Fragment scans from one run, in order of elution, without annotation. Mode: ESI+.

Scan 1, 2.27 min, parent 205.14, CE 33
188.03|100.0

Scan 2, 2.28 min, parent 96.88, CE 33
68.89|0.7
96.91|100.0

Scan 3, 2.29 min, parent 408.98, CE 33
146.06|3.7
188.21|36.2
204.96|100.0
344.42|9.6
399.71|3.2

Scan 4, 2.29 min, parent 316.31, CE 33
101.98|100.0
102.99|3.9
114.91|3.6
122.96|29.3
127.99|3.7
133.03|3.1
184.21|8.6
255.11|3.5

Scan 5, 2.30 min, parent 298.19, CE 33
135.93|100.0
137.08|3.5
145.02|2.4
162.89|7.3
281.08|2.4

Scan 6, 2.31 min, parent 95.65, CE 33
94.86|100.0
95.97|99.0

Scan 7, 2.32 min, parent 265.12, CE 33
89.02|3.0
114.03|11.7
115.05|6.9
152.05|8.6
177.01|49.9
206.08|19.1
207.13|2.4
223.57|7.9
248.09|100.0
249.21|4.5

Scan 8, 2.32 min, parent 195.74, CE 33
163.01|14.2
163.96|100.0
177.00|4.5
177.98|5.0
179.08|2.0
181.66|5.7

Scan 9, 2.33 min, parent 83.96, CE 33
83.90|100.0

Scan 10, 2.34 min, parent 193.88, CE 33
135.06|7.4
149.03|4.3
151.03|4.5
159.03|35.3
160.91|6.3
161.96|43.7
165.13|4.0
175.03|13.4
176.23|32.2
176.90|100.0

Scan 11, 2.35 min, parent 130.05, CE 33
73.90|3.1
129.98|100.0

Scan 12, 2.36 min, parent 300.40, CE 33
102.06|3.6
122.99|3.7
193.24|100.0
206.35|2.2
216.12|8.0
234.26|6.7
283.28|2.4

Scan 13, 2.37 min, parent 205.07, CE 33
71.90|7.0
144.02|10.0
148.96|6.7
169.12|10.1
170.00|24.3
178.05|15.0
186.10|45.2
187.05|100.0
187.96|12.3
196.69|50.7

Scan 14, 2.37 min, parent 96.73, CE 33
95.79|65.9
96.89|100.0

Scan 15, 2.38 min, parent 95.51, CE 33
94.87|100.0
95.95|99.8

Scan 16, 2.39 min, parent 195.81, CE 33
163.12|15.3
163.89|100.0
177.16|4.6
178.11|5.6
179.07|2.2
181.86|4.5

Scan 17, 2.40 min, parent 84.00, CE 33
83.86|100.0

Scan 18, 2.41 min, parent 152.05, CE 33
88.92|4.1
104.98|2.1
106.84|5.9
109.03|4.0
123.02|91.1
124.07|17.1
132.99|11.8
134.21|18.3
134.91|100.0
152.05|13.4

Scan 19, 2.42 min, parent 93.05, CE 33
60.76|1.6
74.99|1.6
92.89|100.0

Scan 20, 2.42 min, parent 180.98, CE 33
131.97|4.1
133.02|59.8
133.95|100.0
134.90|18.0
148.45|2.5
149.10|11.7
160.89|2.1
162.14|9.6
162.98|37.6
164.06|3.4

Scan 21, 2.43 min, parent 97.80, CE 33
54.96|1.5
68.87|1.9
97.89|100.0

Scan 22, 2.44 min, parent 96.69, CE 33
69.03|1.2
97.04|100.0

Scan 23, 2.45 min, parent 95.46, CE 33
94.86|100.0
95.93|85.7

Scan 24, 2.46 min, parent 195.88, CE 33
163.16|14.3
163.96|100.0
177.07|15.2
177.98|5.3
178.98|2.4
181.64|6.1

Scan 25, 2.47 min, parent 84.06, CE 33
74.00|0.1
83.86|100.0

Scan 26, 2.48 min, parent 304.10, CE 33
199.04|17.0
225.01|4.8
285.37|2.7
286.86|100.0

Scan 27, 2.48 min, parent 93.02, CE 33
60.98|2.8
74.12|1.7
74.81|3.9
90.95|1.4
93.08|100.0

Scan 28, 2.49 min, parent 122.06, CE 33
92.94|2.1
102.98|2.4
104.90|100.0
121.94|41.5

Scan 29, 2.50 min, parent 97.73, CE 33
54.85|2.0
68.97|1.9
97.95|100.0

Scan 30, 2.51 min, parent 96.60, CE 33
95.93|85.1
96.83|100.0

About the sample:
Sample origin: Nicotiana tabacum
Sample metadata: method: LC-MS positive ion mode, Thermo LTQ; material: leaf; strain: White Burley
Dataset: M-CMV infected Nicotiana tabacum
